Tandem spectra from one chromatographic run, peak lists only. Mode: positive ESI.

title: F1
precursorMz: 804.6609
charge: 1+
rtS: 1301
#m/e	Rel. Int.
184.169	5
185.112	2
385.444	9
386.404	14
387.340	12
418.310	25
419.396	40
420.412	17
464.491	5
465.500	2
490.510	4
521.386	3
605.028	6
605.698	43
619.668	61
620.307	3
621.767	3
663.616	100
664.669	8
675.665	5
676.699	2
680.710	2
681.677	4
684.600	2
741.941	2
744.786	13
745.642	71
746.712	18
747.711	2
761.590	85
762.656	5
768.860	4
786.741	22
787.764	2

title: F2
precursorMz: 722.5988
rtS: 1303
#m/e	Rel. Int.
184.074	100
185.078	26
186.078	12
722.597	3

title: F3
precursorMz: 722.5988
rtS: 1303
#m/e	Rel. Int.
184.064	100
185.061	27
186.060	12
705.561	7

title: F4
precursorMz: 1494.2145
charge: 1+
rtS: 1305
#m/e	Rel. Int.
746.545	61
747.596	100
748.602	47
760.617	11
761.625	15
762.713	8
929.699	4
930.698	8
931.724	4
1435.149	9

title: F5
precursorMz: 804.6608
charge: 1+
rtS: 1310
#m/e	Rel. Int.
292.299	3
390.275	100
415.337	55
523.375	4
605.485	3
619.677	5
663.110	2
663.726	7
746.590	3
786.661	13

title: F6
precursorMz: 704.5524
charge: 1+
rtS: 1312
#m/e	Rel. Int.
95.086	3
97.102	4
109.102	4
124.938	6
126.984	2
149.133	3
184.074	11
265.255	2
266.258	4
266.285	12
267.289	14
268.292	5
313.274	6
314.277	9
315.280	5
323.999	3
327.813	2
339.291	62
340.294	100
341.297	68
353.130	2
364.263	9
365.268	14
366.269	10
424.034	2
461.811	2
475.385	2
591.723	2
631.486	2
657.297	2
657.647	2
670.965	2
686.545	5

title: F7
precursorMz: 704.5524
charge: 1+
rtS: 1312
#m/e	Rel. Int.
339.338	19
340.325	37
341.320	21
364.290	68
365.308	100
366.280	61
390.337	5
391.315	9
392.336	6
563.530	2
685.558	3
686.602	42

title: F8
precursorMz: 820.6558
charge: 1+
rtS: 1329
#m/e	Rel. Int.
184.029	24
478.488	2
532.570	2
615.645	3
633.617	3
635.675	21
637.681	3
665.351	2
677.873	2
678.767	2
679.706	13
760.696	16
761.587	100
762.615	54
776.168	3
777.555	8
802.779	7

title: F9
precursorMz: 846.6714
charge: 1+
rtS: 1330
#m/e	Rel. Int.
184.016	10
661.065	7
661.681	100
705.698	4
786.614	3
787.768	4
788.658	41

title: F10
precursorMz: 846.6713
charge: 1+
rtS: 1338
#m/e	Rel. Int.
661.680	100
705.634	21
788.030	2
788.709	20

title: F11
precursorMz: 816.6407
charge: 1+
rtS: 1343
#m/e	Rel. Int.
184.041	100
185.041	17
186.117	3
756.691	4
757.666	2
772.672	4
773.660	3

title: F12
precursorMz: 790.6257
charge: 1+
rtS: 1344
#m/e	Rel. Int.
125.000	2
167.980	4
184.074	100
185.078	19
186.078	5
441.239	3
506.263	3

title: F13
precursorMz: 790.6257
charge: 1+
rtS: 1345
#m/e	Rel. Int.
168.028	2
184.021	100
185.050	24
186.019	5
441.279	9
443.315	2
484.297	2
506.286	22
508.353	5
534.343	3
746.499	7
747.538	13
790.628	93

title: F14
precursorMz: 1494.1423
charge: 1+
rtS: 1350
#m/e	Rel. Int.
605.734	87
606.636	27
734.597	73
746.662	40
747.747	54
748.516	38
761.356	100
792.758	41
1475.835	4

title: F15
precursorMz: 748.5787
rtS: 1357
#m/e	Rel. Int.
183.991	11
605.599	10
606.606	14
607.583	100
624.540	2

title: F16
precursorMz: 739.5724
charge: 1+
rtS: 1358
#m/e	Rel. Int.
164.081	1
264.303	7
265.317	2
400.341	4
401.361	1
414.254	1
459.413	1
483.419	1
558.000	1
558.698	7
559.655	5
560.736	1
561.753	1
575.712	1
576.679	4
577.636	3
597.608	1
598.685	1
615.660	1
695.610	33
696.609	23
739.565	100

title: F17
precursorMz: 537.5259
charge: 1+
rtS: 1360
#m/e	Rel. Int.
127.126	10
151.193	3
155.146	16
169.188	17
179.218	4
257.272	5
281.318	100
282.313	14
297.316	25
299.338	20
477.355	3
519.550	5
520.258	8

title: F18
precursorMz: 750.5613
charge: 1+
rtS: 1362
#m/e	Rel. Int.
95.086	3
97.066	2
120.966	11
146.982	7
164.009	16
184.074	100
185.078	23
186.078	10
307.302	3
439.227	4
587.552	5
609.521	9
626.587	4
707.500	23
750.555	5

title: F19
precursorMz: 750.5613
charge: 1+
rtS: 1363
#m/e	Rel. Int.
164.046	2
184.049	56
185.010	12
186.064	3
364.232	6
390.465	2
412.377	2
414.228	5
603.637	8
604.708	9
607.722	4
608.713	2
609.586	16
625.616	17
626.650	24
627.590	5
663.516	8
690.660	4
692.595	4
707.501	100
708.205	5
732.448	6

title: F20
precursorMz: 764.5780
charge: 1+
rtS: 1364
#m/e	Rel. Int.
95.086	4
97.102	2
102.128	2
109.102	3
120.967	15
121.102	2
135.117	3
145.998	3
164.009	24
184.074	12
185.078	4
250.254	12
262.254	100
264.269	5
279.269	6
280.265	11
340.358	2
481.270	5
584.578	2
586.594	3
601.559	7
602.590	3
623.540	9
721.517	24

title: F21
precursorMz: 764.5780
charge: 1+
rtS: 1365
#m/e	Rel. Int.
184.064	4
262.233	39
386.276	4
499.324	2
572.696	2
584.537	64
586.688	10
601.505	4
602.584	22
623.545	8
639.703	4
641.681	4
721.484	100
722.162	2
746.584	3

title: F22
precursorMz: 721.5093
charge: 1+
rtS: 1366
#m/e	Rel. Int.
184.049	100
185.096	19
279.307	3
321.289	3
343.392	2
392.450	2
429.097	3
437.278	6
439.434	3
455.192	2
463.405	3
467.185	5
481.347	37
493.450	3
551.684	2
575.669	8
578.075	3
578.763	3
579.610	5
580.614	39
583.539	3
597.581	10
601.583	45
623.593	93
624.691	4
661.603	2
663.650	2
675.731	4
685.713	5
702.543	8
703.833	6

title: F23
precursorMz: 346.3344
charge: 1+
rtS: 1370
#m/e	Rel. Int.
93.093	6
95.104	12
97.071	10
98.125	7
109.108	6
111.151	7
115.137	3
121.077	22
122.108	4
127.156	3
135.162	26
136.167	4
137.179	3
139.116	4
149.154	15
153.162	2
155.138	2
158.189	9
168.213	2
172.212	8
183.212	2
186.226	2
212.268	3
253.301	10
254.310	66
271.335	17
272.311	100
328.376	4

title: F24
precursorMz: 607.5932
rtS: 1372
#m/e	Rel. Int.
109.101	5
120.104	3
184.069	5
198.962	4
327.232	4
341.091	5
359.176	4
359.878	4
389.294	4
392.861	4
407.288	4
431.884	5
439.203	11
467.144	4
475.388	5
495.267	100
522.145	4
526.254	4
541.980	4
551.331	57
572.367	4
596.072	5

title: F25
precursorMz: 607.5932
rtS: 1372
#m/e	Rel. Int.
299.336	20
300.270	36
301.264	23
347.371	32
348.360	32
495.273	14
551.255	100
552.164	4
570.509	2
571.598	7
572.598	88
589.749	13
590.571	72

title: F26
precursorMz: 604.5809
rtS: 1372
#m/e	Rel. Int.
264.239	18
299.218	63
340.415	3
344.334	3
345.311	56
568.705	9
569.555	100
574.593	5
585.359	2
586.579	20
587.516	85

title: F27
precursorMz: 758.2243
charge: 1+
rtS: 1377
#m/e	Rel. Int.
91.058	11
149.046	46
167.056	28
184.074	12
221.085	26
223.064	4
225.044	29
239.096	28
281.052	34
285.011	12
295.104	3
299.063	100
341.019	22
344.978	16
355.071	39
359.030	75
400.985	3
415.038	47
418.998	3
429.090	17
475.006	6
503.110	4

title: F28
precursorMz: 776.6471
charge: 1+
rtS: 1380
#m/e	Rel. Int.
184.003	100
184.994	18
185.992	5
414.305	4
483.303	4
635.542	7
653.708	3
733.511	63

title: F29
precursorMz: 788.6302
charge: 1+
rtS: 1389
#m/e	Rel. Int.
184.003	14
364.252	2
392.262	7
589.534	5
729.167	2
730.485	100
731.116	87

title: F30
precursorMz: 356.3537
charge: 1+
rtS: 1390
#m/e	Rel. Int.
71.073	8
88.084	100
101.081	12
184.238	20
267.086	32
294.136	15
310.311	5
311.300	26
314.391	59
322.364	4
324.402	10
339.420	32

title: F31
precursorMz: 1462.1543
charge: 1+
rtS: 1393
#m/e	Rel. Int.
638.754	36
650.034	16
732.587	93
774.678	56
775.648	58
874.526	72
1103.890	29
1145.216	23
1300.992	8
1354.361	15
1386.702	64
1401.457	100
1419.153	42

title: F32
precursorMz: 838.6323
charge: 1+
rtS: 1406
#m/e	Rel. Int.
146.982	100
467.255	4
633.584	42
652.602	2
653.606	9
654.610	28
655.563	65
778.603	14
779.558	25
838.634	11

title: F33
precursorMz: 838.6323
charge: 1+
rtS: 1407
#m/e	Rel. Int.
655.648	15
777.885	6
778.875	38
779.898	100

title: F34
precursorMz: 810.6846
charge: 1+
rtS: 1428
#m/e	Rel. Int.
95.086	4
108.091	4
115.991	4
120.967	21
133.087	20
146.072	4
146.982	100
164.009	28
177.113	6
184.074	34
185.078	4
207.999	19
214.214	4
240.294	4
247.207	11
250.254	4
262.254	49
264.271	10
280.267	7
291.236	14
313.333	4
317.040	4
396.009	5
418.344	8
421.949	4
506.181	4
565.125	4
603.538	9
605.566	24
626.585	17
627.605	64
647.602	27
669.582	24
751.573	54

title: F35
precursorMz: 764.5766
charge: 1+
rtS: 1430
#m/e	Rel. Int.
184.152	20
185.138	4
186.132	3
279.282	4
307.377	2
396.068	3
485.219	4
508.517	2
511.374	2
535.588	2
537.195	2
579.626	2
605.760	3
617.730	26
618.683	32
621.815	5
623.768	28
624.534	3
638.470	3
639.673	61
640.684	100
643.777	11
644.842	11
663.627	8
665.759	6
666.785	16
703.689	3
704.616	3
721.511	6
729.697	2
733.516	3
745.641	34
746.699	44
747.744	5
748.720	3

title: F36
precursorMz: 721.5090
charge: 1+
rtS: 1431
#m/e	Rel. Int.
169.051	4
184.086	100
185.037	8
325.245	4
349.759	4
366.435	4
404.376	14
405.426	3
411.495	6
437.285	21
463.242	7
464.450	7
465.345	13
479.402	3
482.559	4
550.475	6
554.592	4
555.390	6
560.651	4
580.430	30
591.538	5
594.332	6
597.484	11
603.685	6
623.441	7
636.042	5
639.387	7
660.489	3
661.366	8
663.594	18
677.431	4
685.643	11
702.690	24
703.642	28
704.464	7
705.204	5

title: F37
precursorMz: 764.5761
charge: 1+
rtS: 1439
#m/e	Rel. Int.
102.128	4
146.982	31
184.074	3
600.610	4
618.618	3
640.603	100

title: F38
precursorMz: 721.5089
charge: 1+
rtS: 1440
#m/e	Rel. Int.
183.986	100
185.007	12
255.174	5
265.108	7
352.301	7
363.779	10
387.242	9
398.425	8
410.433	16
437.215	36
469.343	17
519.547	6
529.451	7
552.479	8
580.703	31
597.484	16
618.143	11
619.776	8
623.539	79
631.479	8
634.831	9
636.910	8
637.922	9
639.560	17
649.553	6
653.344	9
660.790	21
661.548	7
663.456	28
681.164	7
685.531	9
689.721	6
702.650	41
703.538	43
704.583	6
705.831	6

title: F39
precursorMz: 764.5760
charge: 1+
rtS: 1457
#m/e	Rel. Int.
184.072	10
185.127	2
307.310	13
335.335	2
427.474	4
445.347	6
456.755	3
495.329	52
496.332	34
497.282	8
498.320	2
578.594	2
579.616	3
581.424	3
617.626	4
618.607	3
621.793	6
622.907	12
623.620	34
626.872	5
639.745	3
640.771	33
643.662	37
644.637	59
663.538	7
665.677	100
666.650	90
670.652	3
703.659	4
705.615	3
720.711	7
721.682	5
745.617	65
746.711	60
747.738	2
748.589	4

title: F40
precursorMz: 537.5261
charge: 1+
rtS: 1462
#m/e	Rel. Int.
99.116	17
113.140	12
123.116	13
127.113	20
137.124	10
141.137	25
151.090	6
155.122	23
165.177	5
167.217	2
169.128	24
183.197	11
197.225	3
225.141	38
239.277	16
253.300	5
257.325	9
263.272	37
269.301	3
281.282	100
297.276	44
299.255	10
469.266	3
519.448	4
520.180	2

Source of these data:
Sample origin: Homo sapiens
Mass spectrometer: LTQ Orbitrap Velos
Study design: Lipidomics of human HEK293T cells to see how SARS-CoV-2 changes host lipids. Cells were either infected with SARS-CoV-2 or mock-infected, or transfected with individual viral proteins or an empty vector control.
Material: cells
Treatment: viral protein NSP12 plasmid
Time: 48 h
Strain: HEK293T
Project: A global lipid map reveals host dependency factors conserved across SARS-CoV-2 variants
